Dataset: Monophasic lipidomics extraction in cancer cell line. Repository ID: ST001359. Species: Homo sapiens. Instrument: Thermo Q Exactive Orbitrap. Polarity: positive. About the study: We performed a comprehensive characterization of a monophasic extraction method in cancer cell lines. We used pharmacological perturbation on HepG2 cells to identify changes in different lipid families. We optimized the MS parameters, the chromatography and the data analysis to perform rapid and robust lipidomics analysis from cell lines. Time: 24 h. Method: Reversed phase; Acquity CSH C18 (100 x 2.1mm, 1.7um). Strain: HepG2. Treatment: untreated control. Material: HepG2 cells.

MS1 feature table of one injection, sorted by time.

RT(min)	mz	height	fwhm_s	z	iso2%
14.04	894.806	1.3e6	5	1	-
14.04	881.698	1.1e6	11	1	40
14.04	920.824	1.1e6	5	1	-
14.04	959.665	7.9e5	6	1	-
14.04	563.503	7.4e5	7	1	-
14.04	561.487	6.0e5	5	1	-
14.04	834.118	2.2e5	5	-	-
14.04	383.330	2.2e5	15	-	-
14.04	381.351	2.1e5	6	-	-
14.05	865.725	5.3e6	10	1	20
14.05	664.602	5.3e5	7	1	-
14.05	861.843	3.4e5	6	-	-
14.05	604.538	2.7e5	8	-	-
14.06	974.815	3.2e6	16	-	-
14.07	479.392	4.9e5	18	-	-
14.07	960.870	2.7e5	14	1	-
14.07	898.903	2.5e5	5	1	-
14.09	955.847	3.6e6	5	-	-
14.09	954.843	7.6e5	19	-	-
14.09	898.692	6.7e5	11	-	-
14.09	960.799	2.3e5	4	1	-
14.09	898.713	6.3e5	4	1	-
14.09	872.656	3.9e5	3	-	-
14.09	338.341	2.8e5	19	-	-
14.09	1117.644	2.6e5	6	-	-
14.09	1026.845	2.4e5	12	1	-
14.11	936.800	3.8e6	17	1	-
14.11	1000.833	1.0e6	8	1	-
14.11	985.683	5.5e5	11	1	-
14.11	907.713	5.2e5	6	1	-
14.11	764.575	4.2e5	18	1	-
14.11	988.830	2.7e5	7	1	-
14.13	369.351	4.0e6	9	1	4
14.13	690.618	2.5e6	5	1	18
14.13	716.634	1.0e6	5	1	-
14.13	730.583	2.7e5	5	-	-
14.14	891.740	2.5e6	6	1	20
14.14	955.772	2.4e6	5	1	22
14.14	1020.895	2.2e6	5	1	31
14.14	478.389	1.4e6	18	-	-
14.14	1023.697	8.3e5	7	1	-
14.14	941.837	7.9e5	9	-	-
14.14	1034.909	6.5e5	5	1	-
14.14	971.745	5.8e5	5	1	-
14.14	365.320	5.2e5	5	-	-
14.14	380.279	4.7e5	16	1	-
14.14	301.141	4.3e5	14	-	-
14.14	1011.702	3.2e5	4	-	-
14.14	941.758	2.6e5	9	-	-
14.14	262.907	2.6e5	4	-	-
14.14	382.865	2.3e5	6	-	-
14.16	982.879	3.3e6	14	1	-
14.16	1008.894	2.7e6	4	1	24
14.16	919.714	2.0e6	7	1	26
14.16	366.264	1.9e6	16	1	-
14.16	945.730	1.7e6	5	1	33
14.16	966.846	1.1e6	4	1	-
14.16	1049.713	9.9e5	4	1	-
14.16	884.843	9.6e5	3	1	-
14.16	263.269	5.9e5	18	1	-
14.16	899.695	5.1e5	13	-	-
14.16	492.404	4.9e5	18	1	-
14.16	917.756	3.7e5	4	-	-
14.16	249.253	3.3e5	19	-	-
14.17	832.813	5.0e5	4	-	-
14.17	910.856	4.3e5	4	-	-
14.17	1046.910	3.5e5	4	-	-
14.17	1065.929	3.3e5	3	-	-
14.17	947.669	2.9e5	3	-	-
14.19	973.684	8.1e5	4	-	-
14.19	300.144	5.7e5	19	-	-
14.20	858.827	1.0e6	6	-	-
14.20	970.818	9.3e5	11	-	-
14.20	801.693	6.1e5	6	-	-
14.22	831.746	4.6e6	5	1	35
14.22	869.698	4.3e6	8	1	24
14.22	849.427	3.8e6	6	-	-
14.22	857.758	2.3e6	10	1	38
14.22	552.507	2.0e6	5	-	-
14.22	850.845	2.0e6	8	-	-
14.22	742.649	1.5e6	5	-	-
14.22	866.813	1.4e6	6	1	-
14.22	876.477	1.3e6	10	-	-
14.22	819.727	8.6e5	5	-	-
14.22	824.384	8.0e5	5	-	-
14.23	850.861	4.0e6	5	-	-
14.23	848.136	3.6e6	6	1	12
14.23	551.504	3.3e6	8	-	-
14.23	875.903	2.2e6	10	-	-
14.23	843.684	1.7e6	7	1	-
14.23	822.144	1.4e6	5	-	-
14.23	850.885	1.3e6	5	-	-
14.23	944.808	1.3e6	6	1	-
14.23	875.122	1.1e6	10	-	-
14.25	743.655	1.2e6	6	-	-
14.25	851.430	7.1e5	6	-	-
14.25	604.467	3.4e5	7	-	-
14.26	577.445	4.3e5	8	-	-
14.27	874.122	1.5e6	10	-	-
14.28	856.734	6.2e5	13	-	-
